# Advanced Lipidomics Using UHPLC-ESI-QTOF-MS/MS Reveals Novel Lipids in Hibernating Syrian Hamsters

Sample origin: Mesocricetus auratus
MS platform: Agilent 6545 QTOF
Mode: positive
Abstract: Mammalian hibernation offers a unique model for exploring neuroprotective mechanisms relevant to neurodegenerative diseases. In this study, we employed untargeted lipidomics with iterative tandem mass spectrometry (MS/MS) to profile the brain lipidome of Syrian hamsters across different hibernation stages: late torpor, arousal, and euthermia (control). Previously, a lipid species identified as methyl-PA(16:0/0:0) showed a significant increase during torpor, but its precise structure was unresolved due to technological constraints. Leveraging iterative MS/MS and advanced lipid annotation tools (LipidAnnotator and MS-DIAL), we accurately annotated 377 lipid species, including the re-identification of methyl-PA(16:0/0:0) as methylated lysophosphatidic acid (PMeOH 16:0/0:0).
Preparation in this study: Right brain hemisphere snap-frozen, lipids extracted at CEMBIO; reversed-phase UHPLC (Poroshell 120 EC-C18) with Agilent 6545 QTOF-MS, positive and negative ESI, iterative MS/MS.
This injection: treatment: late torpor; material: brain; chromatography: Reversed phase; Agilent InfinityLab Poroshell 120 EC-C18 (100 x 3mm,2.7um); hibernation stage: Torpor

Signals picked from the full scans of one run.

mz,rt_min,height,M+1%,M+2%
870.559,11.56,1.6e3,42,-
922.553,11.56,1.5e3,-,-
611.541,11.56,1.3e3,-,-
628.356,11.56,1.2e3,-,-
862.699,11.56,1.1e3,-,-
905.075,11.56,8.3e2,-,-
495.478,11.56,6.8e2,-,-
615.490,11.57,2.9e3,33,-
974.602,11.57,1.6e3,49,-
431.392,11.57,1.5e3,-,-
990.598,11.57,1.5e3,-,-
715.547,11.57,1.2e3,-,-
399.354,11.57,1.0e3,-,-
400.345,11.57,9.6e2,-,-
908.589,11.57,7.5e2,-,-
527.435,11.59,2.0e3,-,-
572.451,11.59,1.8e3,-,-
823.603,11.59,1.4e3,-,-
429.375,11.59,1.3e3,-,-
449.395,11.59,1.0e3,-,-
457.410,11.59,8.3e2,-,-
673.531,11.59,6.8e2,-,-
878.631,11.61,2.6e3,-,-
676.634,11.61,2.3e3,39,-
612.591,11.61,2.2e3,-,-
395.356,11.61,1.2e3,-,-
751.619,11.61,1.2e3,-,-
600.518,11.61,1.1e3,-,-
881.680,11.61,7.2e2,-,-
872.537,11.62,2.1e3,-,-
641.545,11.62,1.8e3,-,-
738.540,11.62,1.5e3,-,-
364.342,11.62,1.1e3,-,-
485.439,11.62,8.7e2,-,-
892.652,11.64,2.4e3,-,-
340.393,11.64,2.3e3,-,-
636.559,11.64,1.6e3,-,-
598.575,11.64,1.4e3,-,-
327.202,11.64,1.1e3,-,-
458.325,11.64,1.1e3,-,-
493.419,11.64,1.0e3,-,-
428.377,11.64,9.5e2,-,-
861.688,11.64,8.8e2,-,-
645.497,11.64,8.7e2,-,-
757.586,11.64,8.0e2,-,-
726.601,11.64,7.9e2,-,-
1222.343,11.66,3.4e3,-,-
824.602,11.66,2.7e3,50,-
590.547,11.66,2.5e3,-,-
798.538,11.66,1.7e3,64,-
601.474,11.66,1.2e3,-,-
713.567,11.66,1.0e3,-,-
862.554,11.66,1.0e3,-,-
370.432,11.66,9.9e2,-,-
413.266,11.66,7.7e2,-,-
916.645,11.67,2.4e3,54,-
391.351,11.67,2.0e3,-,-
864.645,11.67,1.8e3,67,-
890.629,11.67,1.7e3,-,-
888.568,11.67,1.3e3,68,-
541.451,11.67,1.3e3,-,-
172.115,11.67,1.3e3,-,-
711.591,11.67,1.0e3,-,-
234.185,11.67,1.0e3,-,-
667.602,11.67,9.6e2,-,-
439.382,11.69,2.1e3,-,-
360.362,11.69,1.8e3,-,-
856.625,11.69,1.2e3,-,-
456.285,11.69,1.2e3,-,-
463.316,11.69,1.0e3,-,-
687.556,11.69,8.5e2,-,-
419.275,11.69,8.4e2,-,-
840.649,11.71,3.1e3,55,-
213.009,11.71,2.4e3,-,-
377.330,11.71,1.6e3,-,-
563.467,11.71,1.2e3,-,-
371.163,11.71,1.2e3,-,-
632.584,11.71,1.2e3,-,-
640.535,11.71,1.0e3,-,-
479.405,11.71,1.0e3,-,-
131.162,11.71,9.3e2,-,-
726.608,11.71,8.8e2,-,-
613.558,11.71,7.3e2,-,-
628.498,11.72,3.2e3,35,-
385.379,11.72,2.2e3,-,-
666.687,11.72,1.9e3,-,-
405.368,11.72,1.3e3,-,-
586.461,11.72,1.3e3,-,-
829.667,11.72,1.1e3,-,-
393.297,11.72,1.1e3,-,-
312.362,11.72,1.1e3,-,-
325.227,11.72,9.0e2,-,-
355.368,11.72,7.5e2,-,-
580.567,11.74,3.4e3,-,-
602.548,11.74,3.4e3,-,-
408.368,11.74,3.0e3,38,-
562.556,11.74,2.3e3,-,-
419.315,11.74,2.3e3,-,-
477.368,11.74,1.5e3,-,-
242.284,11.74,1.3e3,-,-
